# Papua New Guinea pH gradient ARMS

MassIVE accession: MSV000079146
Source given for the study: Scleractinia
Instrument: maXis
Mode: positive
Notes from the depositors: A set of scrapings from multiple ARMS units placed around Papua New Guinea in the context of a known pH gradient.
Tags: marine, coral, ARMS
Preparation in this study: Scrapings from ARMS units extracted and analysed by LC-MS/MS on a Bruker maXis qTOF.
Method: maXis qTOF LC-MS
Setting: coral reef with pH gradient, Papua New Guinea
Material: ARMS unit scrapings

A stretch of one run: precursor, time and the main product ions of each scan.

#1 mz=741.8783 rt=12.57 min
{"mz": [129.9852, 136.1117, 200.9529, 226.9538, 242.9292, 252.1250, 265.9630, 336.9285, 337.0586, 362.9258, 404.9065, 430.9153, 433.2435, 437.1955, 486.9342, 512.9051, 579.4396, 705.8578],
 "abundance": [0.21, 0.15, 0.22, 1.00, 0.16, 0.12, 0.44, 0.31, 0.14, 0.33, 0.28, 0.24, 0.21, 0.21, 0.17, 0.12, 0.13, 0.13]}

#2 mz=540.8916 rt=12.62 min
{"mz": [106.9684, 130.0034, 133.0117, 134.0051, 135.0254, 158.9890, 178.0425, 198.0025, 199.9953, 200.9840, 202.9786, 226.9857, 242.9690, 266.0020, 271.0278, 296.2327, 336.9804, 345.2215],
 "abundance": [0.12, 0.26, 0.10, 0.10, 0.35, 0.13, 0.12, 0.10, 0.19, 1.00, 0.09, 0.22, 0.18, 0.12, 0.11, 0.09, 0.13, 0.13]}

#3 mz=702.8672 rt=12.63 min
{"mz": [158.9883, 226.9881, 227.9945, 228.9888, 294.9830, 362.9829, 430.9809],
 "abundance": [0.07, 1.00, 0.04, 0.05, 0.10, 0.21, 0.16]}

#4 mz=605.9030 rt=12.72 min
{"mz": [120.0817, 129.9897, 130.9835, 132.9925, 140.9576, 158.9655, 197.9743, 200.9522, 226.9508, 265.9566, 266.9611, 268.9450, 301.2032, 362.9370, 421.1980, 478.9732, 537.4111, 603.4430],
 "abundance": [0.14, 0.30, 0.15, 0.15, 0.15, 0.28, 0.17, 1.00, 0.44, 0.45, 0.15, 0.26, 0.16, 0.15, 0.16, 0.15, 0.21, 0.15]}

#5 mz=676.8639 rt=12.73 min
{"mz": [150.1360, 158.9781, 175.0777, 200.9642, 226.9624, 336.9498, 337.0080, 362.9505, 364.2068, 398.2265, 401.9659, 404.9413, 405.9510, 406.9798, 430.9424, 447.9235, 469.9523, 472.9312],
 "abundance": [0.23, 0.18, 0.21, 0.20, 0.67, 1.00, 0.22, 0.35, 0.21, 0.18, 0.27, 0.50, 0.20, 0.35, 0.49, 0.21, 0.23, 0.27]}

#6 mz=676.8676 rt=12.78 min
{"mz": [131.8235, 200.9866, 226.9885, 227.9995, 242.9603, 266.0064, 272.0271, 333.9985, 336.9832, 337.9946, 362.9834, 402.0156, 404.9832, 430.9849, 446.9562, 447.9774, 472.9766, 512.0016],
 "abundance": [0.17, 0.14, 1.00, 0.13, 0.21, 0.14, 0.13, 0.15, 0.28, 0.15, 0.28, 0.17, 0.62, 0.22, 0.12, 0.19, 0.20, 0.12]}

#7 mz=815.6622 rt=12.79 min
{"mz": [150.1502, 200.9865, 226.9873, 294.9836, 310.9597, 336.9890, 404.9824, 405.0639, 430.9789, 432.0199, 447.9840, 472.9747, 475.0348, 475.2244, 522.6739, 541.0112, 566.9622, 702.9742],
 "abundance": [0.74, 0.45, 1.00, 0.42, 0.30, 0.49, 0.61, 0.30, 0.63, 0.32, 0.31, 0.51, 0.34, 0.34, 0.37, 0.32, 0.31, 0.46]}

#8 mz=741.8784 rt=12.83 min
{"mz": [130.0310, 198.0335, 201.0181, 227.0243, 243.0067, 266.0447, 267.0467, 269.0264, 319.3524, 337.0322, 363.0415, 405.0341, 432.0600, 433.3618, 473.0527, 499.0517, 507.2821, 739.9194],
 "abundance": [0.15, 0.17, 0.42, 1.00, 0.14, 0.31, 0.18, 0.23, 0.13, 0.33, 0.27, 0.14, 0.13, 0.29, 0.18, 0.19, 0.16, 0.20]}

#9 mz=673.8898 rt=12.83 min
{"mz": [159.0156, 199.0431, 201.0165, 226.9896, 227.0240, 243.0073, 266.0464, 269.0508, 337.0385, 363.0464, 431.0555, 431.4148, 448.0741, 499.0401, 503.0455, 541.0688, 670.7858, 671.7657],
 "abundance": [0.22, 0.12, 0.89, 0.15, 1.00, 0.19, 0.37, 0.14, 0.35, 0.30, 0.29, 0.15, 0.14, 0.13, 0.15, 0.12, 0.14, 0.13]}

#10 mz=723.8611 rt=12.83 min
{"mz": [135.0424, 159.0169, 226.8757, 227.0243, 228.0284, 266.0457, 363.0508, 405.0285, 431.0514, 473.0465, 475.0877, 499.0626, 538.0853, 541.0873, 571.1539, 609.0642, 677.0640, 685.6595],
 "abundance": [0.16, 0.20, 0.17, 1.00, 0.17, 0.23, 0.49, 0.15, 0.19, 0.18, 0.17, 0.18, 0.17, 0.18, 0.18, 0.28, 0.19, 0.20]}

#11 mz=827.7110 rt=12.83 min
{"mz": [135.0428, 159.0115, 227.0229, 363.0425, 402.0607, 421.0233, 421.1982, 431.0679, 489.0341, 491.0354, 499.0510, 546.6200, 557.0443, 568.0803, 677.0753, 745.0900, 825.0221, 825.8342],
 "abundance": [0.32, 0.18, 1.00, 0.38, 0.15, 0.35, 0.16, 0.36, 0.19, 0.15, 0.17, 0.16, 0.14, 0.16, 0.14, 0.16, 0.16, 0.14]}

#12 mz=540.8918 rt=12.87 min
{"mz": [130.0070, 135.0250, 158.9881, 174.9646, 198.0073, 200.9825, 226.9887, 242.9801, 243.9815, 245.9645, 251.1576, 266.0030, 267.0169, 282.3240, 295.0382, 298.9639, 427.2878, 521.3185],
 "abundance": [0.31, 0.17, 0.27, 0.14, 0.13, 0.83, 1.00, 0.13, 0.27, 0.14, 0.12, 0.21, 0.17, 0.12, 0.13, 0.18, 0.13, 0.12]}

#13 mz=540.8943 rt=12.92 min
{"mz": [129.9882, 158.9643, 173.0208, 176.0417, 197.9764, 200.9511, 201.9555, 209.0793, 226.9532, 227.9470, 242.9308, 265.9613, 270.9813, 306.9440, 455.2975, 464.2845, 481.2115, 525.3337],
 "abundance": [0.28, 0.16, 0.13, 0.14, 0.16, 1.00, 0.13, 0.12, 0.25, 0.17, 0.17, 0.29, 0.23, 0.13, 0.15, 0.13, 0.14, 0.16]}

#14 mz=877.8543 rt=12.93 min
{"mz": [158.9603, 226.9514, 227.9469, 265.9591, 294.9455, 362.9165, 401.9382, 404.9182, 430.9156, 447.8754, 469.9253, 472.9034, 474.9485, 537.9221, 566.8900, 702.8601, 707.8157, 787.8103],
 "abundance": [0.32, 1.00, 0.19, 0.26, 0.24, 0.21, 0.18, 0.32, 0.24, 0.18, 0.50, 0.33, 0.16, 0.16, 0.17, 0.17, 0.23, 0.18]}

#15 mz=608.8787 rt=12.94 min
{"mz": [129.9858, 200.9484, 201.9543, 226.9522, 226.9882, 242.9235, 243.9248, 265.9603, 266.9701, 269.9504, 270.0060, 294.9430, 336.9290, 340.0338, 362.9293, 404.9158, 430.9139, 446.9047],
 "abundance": [0.15, 0.36, 0.18, 0.82, 0.12, 0.19, 0.15, 0.28, 0.18, 0.14, 0.13, 0.15, 1.00, 0.15, 0.24, 0.15, 0.15, 0.13]}

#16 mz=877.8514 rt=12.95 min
{"mz": [158.9617, 200.9516, 226.9518, 228.9564, 249.1651, 336.9226, 362.9247, 404.9226, 430.9042, 469.9317, 472.7551, 472.8991, 496.2241, 537.9103, 540.8894, 541.8745, 570.8503, 719.8336],
 "abundance": [0.25, 0.38, 1.00, 0.15, 0.16, 0.26, 0.52, 0.27, 0.34, 0.69, 0.17, 0.41, 0.15, 0.19, 0.24, 0.15, 0.17, 0.18]}

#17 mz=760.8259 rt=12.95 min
{"mz": [129.9890, 158.9639, 216.9240, 226.9510, 284.9123, 294.9464, 336.9265, 352.8935, 362.9188, 363.9186, 389.1555, 401.9516, 420.8770, 422.8754, 430.9153, 505.2867, 540.9031, 758.6103],
 "abundance": [0.14, 0.25, 0.23, 1.00, 0.14, 0.20, 0.19, 0.49, 0.38, 0.21, 0.13, 0.15, 0.35, 0.14, 0.18, 0.13, 0.14, 0.14]}

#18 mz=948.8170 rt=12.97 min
{"mz": [158.9647, 226.9478, 227.9457, 379.9005, 430.9165, 498.8818, 537.9047, 543.9125, 608.8865, 635.8987, 674.8594, 678.9033, 718.9325, 744.8536, 785.3173, 809.8603, 943.9595, 945.8253],
 "abundance": [0.14, 1.00, 0.20, 0.19, 0.15, 0.22, 0.17, 0.14, 0.33, 0.16, 0.18, 0.21, 0.15, 0.14, 0.17, 0.24, 0.16, 0.15]}

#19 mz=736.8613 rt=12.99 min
{"mz": [158.9627, 226.9517, 227.9614, 242.9346, 294.9401, 347.1873, 362.9290, 363.9262, 430.9156, 447.8861, 464.8788, 498.9057, 499.8979, 566.8885, 621.4578, 634.8577, 702.8660, 703.8817],
 "abundance": [0.30, 1.00, 0.07, 0.09, 0.12, 0.09, 0.41, 0.09, 0.62, 0.07, 0.08, 0.22, 0.09, 0.26, 0.08, 0.11, 0.14, 0.14]}

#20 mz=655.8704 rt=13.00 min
{"mz": [158.9646, 197.9781, 226.9511, 266.9770, 333.9442, 336.9285, 362.9326, 401.9254, 430.9039, 430.9138, 430.9850, 448.9987, 472.8988, 491.8941, 540.8868, 566.8801, 605.8907, 608.8588],
 "abundance": [0.18, 0.26, 1.00, 0.22, 0.27, 0.23, 0.26, 0.31, 0.56, 0.58, 0.22, 0.18, 0.25, 0.19, 0.18, 0.35, 0.20, 0.18]}

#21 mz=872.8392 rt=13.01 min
{"mz": [158.9643, 226.9521, 265.9668, 294.9395, 362.9299, 430.9154, 431.9280, 432.9103, 498.8912, 513.2461, 566.8895, 566.9734, 634.9276, 702.8641, 740.8315, 770.8380, 801.6595, 838.8293],
 "abundance": [0.22, 1.00, 0.08, 0.13, 0.38, 0.36, 0.11, 0.12, 0.24, 0.09, 0.35, 0.08, 0.11, 0.16, 0.09, 0.14, 0.09, 0.11]}

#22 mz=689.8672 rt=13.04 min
{"mz": [158.9602, 200.9422, 200.9619, 226.9490, 227.9519, 265.9618, 284.9310, 294.9406, 336.9172, 352.8994, 362.9228, 420.8906, 430.9039, 488.8680, 498.9228, 534.1135, 540.8701, 687.5720],
 "abundance": [0.27, 0.32, 0.24, 1.00, 0.24, 0.45, 0.26, 0.28, 0.33, 0.35, 0.84, 0.48, 0.55, 0.23, 0.26, 0.24, 0.25, 0.23]}

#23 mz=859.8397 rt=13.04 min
{"mz": [158.9651, 164.0826, 226.9504, 284.9075, 362.9193, 406.9510, 430.9139, 447.8792, 566.8739, 569.4744, 583.8762, 608.8831, 609.8745, 712.8048, 719.8525, 744.8380, 789.8368, 805.3434],
 "abundance": [0.26, 0.17, 1.00, 0.19, 0.40, 0.17, 0.27, 0.16, 0.17, 0.17, 0.20, 0.19, 0.16, 0.21, 0.31, 0.16, 0.17, 0.18]}

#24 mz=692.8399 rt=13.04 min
{"mz": [158.9643, 216.9205, 218.9117, 226.9493, 243.9486, 270.9703, 294.9377, 298.9189, 336.9178, 352.8963, 364.9199, 404.9030, 434.8723, 434.9124, 463.1912, 488.8579, 508.3759, 570.8715],
 "abundance": [0.32, 0.24, 0.15, 1.00, 0.15, 0.15, 0.17, 0.12, 0.14, 0.13, 0.13, 0.19, 0.12, 0.12, 0.14, 0.14, 0.12, 0.12]}

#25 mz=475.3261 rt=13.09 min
{"mz": [149.0592, 158.9618, 173.0828, 175.9590, 200.9531, 226.9541, 243.9312, 249.1622, 270.9619, 333.1953, 338.1284, 353.2989, 376.1613, 376.7019, 415.2510, 473.1753, 473.3405, 475.3231],
 "abundance": [0.04, 0.05, 0.06, 0.04, 0.11, 0.08, 0.04, 0.04, 0.04, 0.04, 0.04, 0.04, 0.04, 0.05, 0.03, 0.05, 0.03, 1.00]}

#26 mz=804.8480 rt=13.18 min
{"mz": [106.9619, 158.9665, 200.9500, 226.9524, 227.9597, 228.9548, 294.9461, 362.9273, 395.3027, 430.9153, 430.9930, 498.9036, 566.8903, 567.8908, 634.8993, 702.8736, 722.0613, 770.8477],
 "abundance": [0.06, 0.17, 0.06, 1.00, 0.10, 0.09, 0.13, 0.42, 0.05, 0.39, 0.06, 0.14, 0.10, 0.05, 0.18, 0.16, 0.05, 0.17]}

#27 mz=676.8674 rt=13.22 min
{"mz": [158.9643, 200.9550, 226.9521, 227.9558, 272.9618, 334.7023, 336.9279, 337.9406, 404.9155, 405.9159, 430.9143, 431.9072, 472.9031, 504.3457, 518.9078, 520.8182, 611.2670, 658.8123],
 "abundance": [0.22, 0.24, 0.78, 0.12, 0.12, 0.13, 1.00, 0.12, 0.81, 0.19, 0.39, 0.14, 0.44, 0.18, 0.17, 0.13, 0.14, 0.14]}

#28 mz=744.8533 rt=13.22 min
{"mz": [106.9494, 108.9448, 158.9619, 174.9421, 200.9561, 226.9516, 242.9252, 268.9456, 288.9231, 336.9293, 362.9246, 404.9184, 408.9301, 424.8965, 430.9128, 472.9030, 560.8742, 567.8994],
 "abundance": [0.12, 0.11, 0.26, 0.23, 0.28, 1.00, 0.18, 0.12, 0.19, 0.46, 0.20, 0.22, 0.12, 0.11, 0.13, 0.15, 0.14, 0.12]}

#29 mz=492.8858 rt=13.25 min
{"mz": [90.9762, 158.9663, 169.1760, 174.9503, 191.0681, 203.9118, 218.9220, 220.9341, 221.9413, 222.9333, 238.9523, 261.9682, 286.8929, 288.9235, 290.9383, 350.8849, 419.8893, 420.8767],
 "abundance": [0.08, 0.11, 0.05, 0.06, 0.05, 0.05, 0.06, 1.00, 0.06, 0.05, 0.08, 0.07, 0.06, 0.65, 0.06, 0.10, 0.08, 0.07]}

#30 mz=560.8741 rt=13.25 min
{"mz": [112.0936, 158.9633, 200.9613, 220.9341, 221.9390, 226.9553, 231.9336, 245.9571, 271.8913, 278.8927, 288.9231, 289.9227, 298.9049, 334.8884, 336.9274, 346.8961, 354.8886, 374.8946],
 "abundance": [0.07, 0.10, 0.07, 0.79, 0.06, 0.17, 0.07, 0.07, 0.06, 0.07, 1.00, 0.13, 0.07, 0.06, 0.06, 0.06, 0.06, 0.06]}

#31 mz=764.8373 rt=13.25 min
{"mz": [90.9755, 129.9853, 158.9636, 184.0754, 226.9543, 227.9576, 242.9245, 288.9245, 294.9099, 356.9036, 357.9207, 372.9204, 418.8745, 424.8960, 425.8914, 427.8997, 431.9188, 492.8879],
 "abundance": [0.09, 0.09, 0.13, 0.09, 0.40, 0.09, 0.15, 1.00, 0.10, 0.24, 0.10, 0.09, 0.10, 0.36, 0.13, 0.09, 0.11, 0.15]}

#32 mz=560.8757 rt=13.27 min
{"mz": [158.9687, 218.9166, 220.9369, 221.9354, 222.9455, 226.9564, 227.9476, 262.9301, 274.9227, 288.9241, 289.9326, 300.9114, 336.8770, 354.8768, 392.8778, 416.8942, 425.9023, 448.8079],
 "abundance": [0.20, 0.13, 0.72, 0.12, 0.12, 0.28, 0.13, 0.12, 0.14, 1.00, 0.16, 0.14, 0.12, 0.22, 0.11, 0.14, 0.11, 0.11]}

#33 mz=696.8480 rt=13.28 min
{"mz": [158.9671, 220.9406, 222.9455, 226.9544, 288.9255, 289.9259, 292.8976, 344.8907, 350.8917, 356.9093, 357.9064, 363.0907, 422.8870, 424.8998, 426.8557, 478.9279, 480.8549, 554.8669],
 "abundance": [0.26, 0.35, 0.12, 0.23, 1.00, 0.23, 0.15, 0.14, 0.20, 0.29, 0.11, 0.11, 0.11, 0.23, 0.14, 0.17, 0.19, 0.17]}
